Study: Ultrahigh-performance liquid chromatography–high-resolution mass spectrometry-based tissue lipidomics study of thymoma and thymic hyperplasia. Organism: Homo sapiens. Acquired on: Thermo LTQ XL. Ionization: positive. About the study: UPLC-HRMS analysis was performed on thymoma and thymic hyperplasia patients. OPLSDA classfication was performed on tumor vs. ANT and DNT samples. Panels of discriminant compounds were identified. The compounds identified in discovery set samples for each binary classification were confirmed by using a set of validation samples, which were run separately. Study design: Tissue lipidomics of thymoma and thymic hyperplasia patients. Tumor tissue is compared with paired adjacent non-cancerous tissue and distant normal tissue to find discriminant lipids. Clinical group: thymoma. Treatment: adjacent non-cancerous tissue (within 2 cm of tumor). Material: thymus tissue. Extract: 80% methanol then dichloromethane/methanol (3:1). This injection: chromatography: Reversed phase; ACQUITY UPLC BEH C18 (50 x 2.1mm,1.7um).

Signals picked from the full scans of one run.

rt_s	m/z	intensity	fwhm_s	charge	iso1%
982	698.663	3.9e3	18	-	-
982	959.842	3.3e3	42	-	-
983	849.692	2.2e4	8	1	42
983	196.817	1.1e4	11	-	-
983	884.750	6.1e3	22	-	-
983	112.050	4.6e3	62	-	-
983	974.874	3.5e3	12	-	-
983	116.081	3.5e3	67	-	-
985	1068.345	3.4e4	8	1	91
985	133.817	9.5e3	3	-	-
985	870.797	8.0e3	7	1	72
985	897.729	6.0e3	7	1	89
985	793.735	3.5e3	9	-	-
986	102.757	5.4e4	8	-	-
986	901.722	3.5e4	8	1	54
986	102.869	3.3e4	7	-	-
986	917.696	1.6e4	8	1	45
986	133.706	9.1e3	5	-	-
986	1096.377	6.5e3	9	1	82
986	429.341	4.4e3	13	-	-
986	897.851	4.2e3	12	-	-
986	133.594	3.8e3	4	-	-
986	980.862	3.8e3	6	-	-
986	224.195	3.6e3	7	-	-
986	220.039	3.6e3	22	-	-
986	938.798	3.1e3	8	-	-
986	875.707	2.5e4	9	1	47
986	846.772	9.1e3	7	-	-
986	198.707	5.9e3	22	-	-
986	712.679	3.7e3	10	-	-
986	162.148	3.6e3	46	-	-
987	946.782	1.4e4	6	1	59
987	891.680	8.0e3	10	1	63
987	151.096	5.7e3	43	-	-
987	706.705	4.9e3	10	-	-
987	112.075	4.9e3	18	-	-
987	974.813	4.6e3	7	1	83
987	114.054	4.4e3	7	-	-
987	123.091	4.2e3	17	-	-
987	728.656	3.5e3	10	-	-
